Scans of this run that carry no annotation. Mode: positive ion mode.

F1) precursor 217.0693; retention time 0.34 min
217.0659 | 1000
211.0149 | 118
193.0012 | 138
192.9471 | 61
186.0855 | 55
183.1039 | 35
183.0187 | 83
176.9961 | 35
174.9815 | 83
174.0438 | 33
165.0100 | 41
159.0068 | 45
147.9955 | 79
146.9981 | 71
133.9285 | 39
130.0891 | 59
128.9824 | 65
84.0781 | 61

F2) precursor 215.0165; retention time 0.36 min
211.0161 | 215
197.0019 | 108
193.0019 | 1000
191.9889 | 119
183.0088 | 73
180.0706 | 154
179.0259 | 150
174.9875 | 404
173.0842 | 119
147.0015 | 81
138.0490 | 62
128.9901 | 212
126.0313 | 131
100.9755 | 88
97.8851 | 142

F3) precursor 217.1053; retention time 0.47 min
217.1062 | 1000
212.9997 | 37
195.0097 | 51
192.9456 | 132
174.9894 | 149
151.9383 | 132
150.9958 | 73
143.9973 | 67
130.9657 | 73
128.0709 | 84
121.0099 | 67
100.9971 | 93
84.9608 | 166

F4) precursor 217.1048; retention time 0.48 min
217.1035 | 1000
195.0197 | 93
176.9911 | 68
175.9774 | 167
174.9584 | 100
156.0322 | 153
143.9959 | 139
143.0883 | 43
128.9860 | 71
128.0712 | 78

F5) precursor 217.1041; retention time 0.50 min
217.1025 | 1000
194.9545 | 101
183.0166 | 160
182.9242 | 114
176.9475 | 55
175.9799 | 46
174.9885 | 51
156.9015 | 152
134.9588 | 80
133.9221 | 72
129.9827 | 148
128.0688 | 169
125.9895 | 76
116.9827 | 101
97.9931 | 122
88.9550 | 72

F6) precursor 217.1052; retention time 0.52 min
217.1035 | 1000
205.9799 | 56
198.9638 | 61
194.9633 | 32
192.9996 | 121
192.9632 | 44
176.9837 | 46
175.9945 | 44
171.0064 | 53
170.1166 | 58
157.0320 | 61
134.0117 | 78
125.9871 | 138
114.9855 | 68
84.9543 | 49

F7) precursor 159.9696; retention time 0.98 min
159.9719 | 1000
152.9981 | 98
141.9959 | 119
141.9597 | 596
141.9397 | 77
139.0513 | 157
136.9500 | 77
118.9355 | 98
115.9784 | 221
115.0087 | 85
114.9664 | 81
114.0230 | 153
113.9886 | 111
113.9626 | 694
101.0031 | 140
97.9620 | 153

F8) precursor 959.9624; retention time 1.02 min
959.9607 | 1000
957.9916 | 48
910.5736 | 54
897.9793 | 122
874.7417 | 45
848.6920 | 60
824.6820 | 51
793.2007 | 81
792.6701 | 63
776.7311 | 104
769.9968 | 57
760.8169 | 99
712.7161 | 42
695.2544 | 81
665.7086 | 42
658.4659 | 110
623.7286 | 48
604.8949 | 78
590.4423 | 99
499.9035 | 84

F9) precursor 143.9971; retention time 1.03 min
143.9952 | 235
138.9875 | 55
131.9769 | 64
127.9734 | 87
125.9843 | 128
117.9756 | 102
84.9590 | 1000

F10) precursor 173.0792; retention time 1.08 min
173.0785 | 1000
165.0122 | 129
162.0097 | 241
152.9588 | 68
151.9948 | 60
150.9637 | 52
150.0137 | 229
143.9957 | 490
140.9577 | 104
139.0171 | 96
132.9013 | 88
131.9287 | 88
130.9665 | 76
125.9865 | 237
115.0719 | 96
108.9608 | 88
94.0682 | 116
86.9669 | 88
84.9593 | 723

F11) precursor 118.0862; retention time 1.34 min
118.0876 | 1000
107.0290 | 194
98.9622 | 87
74.9515 | 66

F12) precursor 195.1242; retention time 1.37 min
176.9819 | 313
167.0199 | 477
166.9847 | 791
153.9427 | 179
149.0160 | 313
136.9466 | 492
136.9220 | 433
135.0422 | 522
133.0826 | 1000
132.9472 | 313
130.9691 | 299
89.0541 | 418

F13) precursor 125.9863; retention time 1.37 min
116.9657 | 51
102.9697 | 100
84.9592 | 1000

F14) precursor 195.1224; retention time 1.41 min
195.1205 | 1000
178.9462 | 192
177.0076 | 183
173.9842 | 492
170.9731 | 167
170.9414 | 167
166.9757 | 283
152.9233 | 242
148.9741 | 242
144.9822 | 133
135.0444 | 350
133.0867 | 208
130.9655 | 342
116.9692 | 167
101.0092 | 167
84.9582 | 608

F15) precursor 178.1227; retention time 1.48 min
178.1241 | 1000
167.9513 | 45
167.0249 | 223
160.9523 | 65
155.9773 | 77
149.0168 | 123
148.9729 | 42
147.9950 | 103
141.9615 | 74
140.9598 | 52
136.9535 | 74
130.9986 | 113
124.9658 | 58
120.9809 | 97
101.0041 | 142
83.0218 | 87

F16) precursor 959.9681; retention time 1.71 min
959.9750 | 1000
958.0117 | 47
924.0613 | 69
922.0300 | 103
919.0753 | 56
890.7093 | 99
884.6334 | 52
862.5531 | 64
856.0094 | 52
815.6757 | 142
804.7020 | 77
780.7456 | 60
673.4235 | 99
651.5793 | 107
635.5957 | 56
628.9864 | 116
616.8331 | 120
615.1745 | 116
603.5967 | 52
432.1601 | 99
393.8293 | 90

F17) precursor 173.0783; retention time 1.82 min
173.0775 | 1000
169.9485 | 87
167.9527 | 51
154.9546 | 138
150.0188 | 197
149.9392 | 185
148.9949 | 79
139.0171 | 91
136.0417 | 126
132.0051 | 185
131.9500 | 94
131.9347 | 71
131.0096 | 91
129.0204 | 94
127.0163 | 67
97.0250 | 110
95.0242 | 177
88.0182 | 138
84.0497 | 165

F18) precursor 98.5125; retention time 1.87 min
96.0091 | 277
95.0073 | 155
87.0048 | 1000
86.0071 | 136

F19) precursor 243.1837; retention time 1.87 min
243.1848 | 1000
236.9691 | 22
232.1527 | 30
202.9761 | 26
202.1105 | 85
201.0607 | 54
198.0331 | 31
196.9204 | 22
193.1376 | 165
165.1103 | 57
165.0832 | 18
164.8850 | 12
164.8260 | 16
162.0837 | 21
159.9610 | 17
145.0498 | 35
144.0002 | 21
131.9741 | 21
128.1100 | 29
123.1161 | 21
102.0894 | 25
85.0687 | 29

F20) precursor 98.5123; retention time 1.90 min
96.0097 | 993
89.0140 | 308
87.0048 | 1000

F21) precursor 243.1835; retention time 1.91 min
243.1844 | 1000
216.0795 | 12
214.9268 | 19
203.1090 | 22
198.9919 | 17
195.9671 | 24
193.1423 | 28
191.0458 | 18
174.0211 | 19
158.9756 | 22
139.0080 | 15
131.9745 | 12
129.1124 | 13
124.1228 | 19
123.1202 | 80
123.0971 | 22
102.0912 | 141
85.0637 | 20
81.0685 | 33

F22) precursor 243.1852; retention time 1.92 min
243.1846 | 1000
226.9745 | 28
221.0342 | 25
202.9741 | 37
185.0599 | 37
184.1626 | 32
178.9474 | 34
159.9706 | 40
156.9830 | 40
156.0856 | 32
146.0734 | 31
131.0047 | 25
129.1114 | 17
123.1189 | 74
118.9439 | 24
102.0912 | 398

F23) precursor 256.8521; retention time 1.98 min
256.8505 | 1000
254.9508 | 157
251.0442 | 69
246.9587 | 123
246.1553 | 108
241.9816 | 103
239.2384 | 98
233.0395 | 103
223.1628 | 113
219.0248 | 59
205.9821 | 137
203.1214 | 69
202.1078 | 137
193.1398 | 593
167.9191 | 137
149.1078 | 118
145.0477 | 108
123.1182 | 274
119.0492 | 147
107.0473 | 103
102.0912 | 412
95.0884 | 162
83.0217 | 98
75.0436 | 118

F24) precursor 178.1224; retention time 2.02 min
178.1241 | 822
161.0831 | 208
158.0019 | 173
155.9739 | 342
154.9388 | 119
140.9988 | 79
120.9630 | 99
119.0497 | 1000
119.0285 | 193

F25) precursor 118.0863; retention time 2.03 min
118.0861 | 1000
99.0428 | 72

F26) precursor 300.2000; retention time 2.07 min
300.2015 | 1000
298.1818 | 20
275.8425 | 18
258.9417 | 19
250.1481 | 24
244.0346 | 19
242.1605 | 26
239.1627 | 14
238.9425 | 21
219.0655 | 18
216.1252 | 98
208.9972 | 15
203.1160 | 31
202.1070 | 98
193.1380 | 347
176.1112 | 25
159.0662 | 53
145.0484 | 18
143.0978 | 30
123.1155 | 54
115.0367 | 45
102.0910 | 91
97.0975 | 15
95.0443 | 16

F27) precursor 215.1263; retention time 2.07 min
215.1259 | 1000
210.9637 | 31
196.9859 | 36
159.0763 | 44
149.9414 | 82
139.0538 | 38
131.9285 | 102

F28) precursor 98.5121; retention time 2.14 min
96.0105 | 430
95.0569 | 203
87.0033 | 1000
86.0001 | 228
77.9963 | 348

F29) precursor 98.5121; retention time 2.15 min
96.0088 | 1000
90.9671 | 204
88.9567 | 162
87.0031 | 408
78.0003 | 317

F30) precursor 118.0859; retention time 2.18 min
118.0876 | 1000
116.3934 | 63
116.3330 | 54
115.8829 | 110
115.5053 | 91
108.4951 | 117
105.4964 | 88

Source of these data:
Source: Mus musculus
Instrument: maXis
Project: CalTech murine model autism study
